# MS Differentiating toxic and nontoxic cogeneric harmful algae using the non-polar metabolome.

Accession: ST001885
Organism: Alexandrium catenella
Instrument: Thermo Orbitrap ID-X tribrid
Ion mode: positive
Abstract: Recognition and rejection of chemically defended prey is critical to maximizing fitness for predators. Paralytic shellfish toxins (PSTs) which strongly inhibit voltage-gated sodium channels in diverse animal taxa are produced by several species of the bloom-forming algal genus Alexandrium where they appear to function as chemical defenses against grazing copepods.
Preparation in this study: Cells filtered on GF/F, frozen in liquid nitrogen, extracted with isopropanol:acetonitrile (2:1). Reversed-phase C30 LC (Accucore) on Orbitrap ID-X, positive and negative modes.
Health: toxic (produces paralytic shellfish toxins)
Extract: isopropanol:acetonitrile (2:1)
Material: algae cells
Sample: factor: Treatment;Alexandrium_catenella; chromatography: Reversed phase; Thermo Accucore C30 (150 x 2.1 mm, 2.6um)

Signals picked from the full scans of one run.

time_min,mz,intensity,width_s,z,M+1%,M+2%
6.91,932.734,1.9e6,6,-,-,-
6.91,1172.906,1.2e6,3,1,92,36
6.91,863.616,8.6e5,4,1,54,-
6.91,1371.032,6.7e5,5,1,74,-
6.91,890.687,6.3e5,7,-,-,-
6.91,992.828,6.2e5,3,-,-,-
6.91,831.669,5.0e5,4,-,-,-
6.91,905.588,4.4e5,4,-,-,-
6.92,978.812,2.0e6,4,1,65,-
6.92,954.718,8.5e5,3,1,90,-
6.92,989.721,8.5e5,7,1,85,-
6.92,770.630,8.4e5,4,1,79,-
6.92,1203.920,7.2e5,3,-,-,-
6.92,993.831,6.4e5,3,-,-,-
6.92,928.651,6.0e5,3,-,-,-
6.92,1003.816,5.9e5,2,-,-,-
6.92,808.645,5.4e5,4,1,61,-
6.92,1202.917,5.4e5,3,-,-,-
6.92,1002.812,4.8e5,6,-,-,-
6.93,913.689,6.6e5,4,-,-,-
6.93,914.692,6.6e5,2,-,-,-
6.94,1192.881,4.0e6,4,1,78,37
6.94,860.734,1.6e6,4,1,55,-
6.94,933.737,1.0e6,6,-,-,-
6.94,1209.908,8.8e5,3,1,88,37
6.94,994.786,5.5e5,4,-,-,-
6.95,954.755,3.5e6,4,1,64,25
6.95,982.750,3.5e6,8,1,91,-
6.95,968.770,2.6e6,4,1,58,-
6.95,889.632,2.6e6,3,1,61,21
6.95,931.700,2.6e6,7,1,81,20
6.95,780.629,2.0e6,7,1,49,17
6.95,905.684,1.8e6,6,1,55,-
6.95,834.718,8.1e5,3,1,56,-
6.95,1214.863,7.9e5,3,-,-,-
6.95,1010.838,7.5e5,6,1,59,-
6.95,810.719,6.9e5,4,1,77,-
6.95,980.770,6.5e5,7,1,68,-
6.95,768.671,6.4e5,3,-,-,-
6.95,970.807,6.0e5,9,1,87,-
6.95,915.648,5.8e5,4,1,59,-
6.95,1116.880,4.7e5,3,-,-,-
6.95,921.655,4.3e5,3,-,-,-
6.96,988.739,2.8e6,3,-,-,-
6.96,794.687,1.3e6,3,1,52,-
6.96,553.440,8.3e5,3,1,28,-
6.96,948.708,7.6e5,4,-,-,-
6.96,1066.843,5.9e5,6,-,-,-
6.96,1003.779,5.4e5,9,-,-,-
6.96,971.774,5.3e5,7,-,-,-
6.97,1044.801,4.0e6,3,1,61,-
6.97,1008.765,1.8e6,6,1,74,-
6.97,796.645,9.3e5,5,1,64,-
6.97,949.711,7.3e5,4,1,36,-
6.97,1078.843,6.6e5,4,1,70,-
6.97,896.676,5.3e5,3,-,-,-
6.97,1415.116,4.1e5,2,-,-,-
6.98,946.771,4.1e6,4,1,57,8
6.98,1082.308,2.8e6,3,1,74,50
6.98,948.786,2.8e6,4,1,61,14
6.98,1081.308,2.6e6,4,-,-,-
6.98,840.729,1.8e6,3,1,53,-
6.98,976.817,1.1e6,3,1,69,-
6.98,1052.828,1.0e6,6,1,74,-
6.98,923.765,9.0e5,4,-,-,-
6.98,996.823,8.2e5,9,1,94,-
6.98,1783.293,7.1e5,2,-,-,-
6.98,1096.324,6.0e5,3,1,70,30
6.98,1777.333,5.6e5,3,1,137,91
6.98,1082.328,4.9e5,3,1,59,-
6.98,973.711,4.7e5,6,-,-,-
6.98,1365.089,4.7e5,3,-,-,-
6.99,862.692,4.2e6,3,1,68,22
6.99,1218.948,3.5e6,3,1,76,37
6.99,1016.849,3.0e6,4,1,50,16
6.99,925.710,2.4e6,3,1,49,17
6.99,1030.864,1.8e6,3,1,57,22
6.99,1313.047,9.1e5,3,1,120,-
6.99,890.723,8.9e5,4,1,55,-
6.99,900.698,7.5e5,3,-,-,-
6.99,1271.001,7.2e5,4,1,90,-
6.99,1651.287,7.2e5,2,1,121,-
6.99,1067.847,5.3e5,4,-,-,-
6.99,876.708,5.0e5,2,-,-,-
6.99,1095.323,5.0e5,3,-,-,-
6.99,1373.069,4.6e5,3,1,83,-
7.00,884.734,3.9e6,8,1,60,-
7.00,878.745,2.0e6,5,1,52,17
7.00,889.690,8.4e5,6,-,-,-
7.00,954.809,6.0e5,5,-,-,-
7.01,872.677,1.8e6,4,1,48,-
7.01,868.703,1.7e6,3,1,46,11
7.01,915.705,1.6e6,6,1,57,23
7.01,953.764,1.1e6,10,-,-,-
7.01,938.781,1.1e6,4,-,-,-
7.01,758.630,1.1e6,3,1,45,-
7.01,822.661,1.0e6,4,1,60,-
7.01,852.729,8.3e5,6,1,53,-
7.01,1428.075,7.1e5,3,-,-,-
7.01,994.842,6.9e5,7,-,-,-
7.01,926.781,5.3e5,13,-,-,-
7.01,902.781,4.6e5,5,1,79,-
7.01,1573.967,4.1e5,3,1,111,-
7.01,854.687,3.9e5,3,-,-,-
7.02,796.682,3.1e6,4,1,53,11
7.02,808.703,2.4e6,4,1,61,-
7.02,712.588,2.1e6,3,1,36,-
7.02,904.760,1.6e6,4,1,56,16
7.02,892.797,7.6e5,4,1,55,-
7.02,928.797,6.9e5,6,-,-,-
7.02,813.658,4.7e5,4,-,-,-
7.03,782.666,3.8e6,4,1,50,15
7.03,478.389,3.6e6,22,-,-,-
7.03,941.663,1.8e6,6,1,54,28
7.03,846.661,9.3e5,6,1,80,-
7.03,928.739,8.6e5,4,-,-,-
7.03,892.703,7.5e5,3,-,-,-
7.03,863.616,6.9e5,3,-,-,-
7.03,493.408,5.5e5,9,-,-,-
7.03,1006.786,3.5e6,4,1,70,30
7.03,878.781,1.3e6,4,1,65,-
7.04,888.699,3.4e6,3,1,18,-
7.04,990.754,2.9e6,4,1,66,-
7.04,952.797,2.6e6,5,1,68,-
7.04,1020.802,2.4e6,3,1,79,-
7.04,952.760,2.1e6,8,-,-,-
7.04,898.692,2.1e6,3,1,78,-
7.04,959.731,1.5e6,6,1,74,25
7.04,902.745,1.3e6,8,1,54,-
7.04,966.812,1.2e6,5,1,87,-
7.04,942.755,1.1e6,4,1,51,-
7.04,1024.854,1.1e6,5,1,86,-
7.04,929.742,1.1e6,4,-,-,-
7.04,832.703,1.0e6,7,1,46,-
7.04,1955.412,9.4e5,3,1,111,81
7.04,978.776,8.9e5,7,-,-,-
7.04,996.801,7.3e5,4,1,69,-
7.04,1158.818,7.0e5,3,-,-,-
7.04,918.776,6.5e5,4,-,-,-
7.04,985.747,6.2e5,4,-,-,-
7.04,1906.400,6.1e5,2,-,-,-
7.04,955.816,6.0e5,6,-,-,-
7.04,929.800,5.8e5,6,-,-,-
7.04,695.561,5.8e5,3,-,-,-
7.04,886.740,5.7e5,9,-,-,-
7.04,1028.770,5.7e5,3,1,52,-
7.04,1059.666,5.3e5,3,-,-,-
7.04,810.709,5.2e5,4,-,-,-
7.04,1007.652,5.2e5,3,1,82,-
7.04,1961.371,5.1e5,2,-,-,-
7.04,989.857,5.1e5,4,-,-,-
7.04,942.812,5.0e5,6,-,-,-
7.04,1050.870,4.6e5,3,1,74,-
7.04,988.854,4.4e5,6,-,-,-
7.04,944.735,4.3e5,9,-,-,-
7.04,1038.870,4.1e5,4,1,100,-
7.04,1204.932,4.0e5,3,-,-,-
7.05,974.724,3.5e6,3,1,65,26
7.05,978.812,2.8e6,5,1,71,-
7.05,1013.734,1.5e6,3,-,-,-
7.05,918.718,1.1e6,4,1,58,-
7.05,1043.789,1.0e6,4,-,-,-
7.05,862.750,9.3e5,4,1,57,-
7.05,1398.936,8.6e5,3,1,88,-
7.05,1200.959,8.6e5,4,1,112,-
7.05,1931.411,8.6e5,2,1,117,89
7.05,935.753,7.7e5,10,-,-,-
7.05,836.734,6.7e5,6,-,-,-
7.05,1018.786,5.5e5,4,1,76,-
7.05,943.205,4.5e5,6,-,-,-
7.06,1046.817,4.2e6,4,1,84,33
7.06,967.679,2.6e6,4,1,76,23
7.06,1606.153,2.1e6,3,1,96,46
7.06,1829.365,7.8e5,3,1,89,73
7.06,1042.786,7.4e5,4,-,-,-
7.06,458.420,4.9e5,15,-,-,-
7.07,1124.834,4.0e6,4,1,79,28
7.07,992.827,1.6e6,4,1,74,27
7.07,1103.773,1.1e6,3,1,65,-
7.07,1806.368,8.7e5,2,1,30,-
7.07,854.724,6.8e5,3,1,48,-
7.07,1379.106,6.5e5,4,1,105,-
7.07,1004.828,5.9e5,4,-,-,-
7.07,930.812,5.3e5,6,1,91,-
7.07,979.779,5.2e5,10,-,-,-
7.07,1811.325,4.3e5,2,-,-,-
7.07,1349.048,4.1e5,3,-,-,-
7.07,934.771,3.9e5,4,-,-,-
7.08,1224.865,4.2e6,4,1,83,30
7.08,784.645,4.0e6,3,1,50,-
7.08,906.755,2.2e6,7,1,74,27
7.08,888.729,1.3e6,4,1,58,-
7.08,860.734,1.0e6,6,1,67,-
7.08,867.638,9.9e5,3,-,-,-
7.08,822.661,9.7e5,3,-,-,-
7.08,934.750,8.8e5,7,-,-,-
7.08,1250.881,8.6e5,3,1,85,-
7.08,1399.063,8.1e5,4,1,73,52
7.08,810.697,6.9e5,5,1,61,-
7.08,1182.948,6.8e5,3,-,-,-
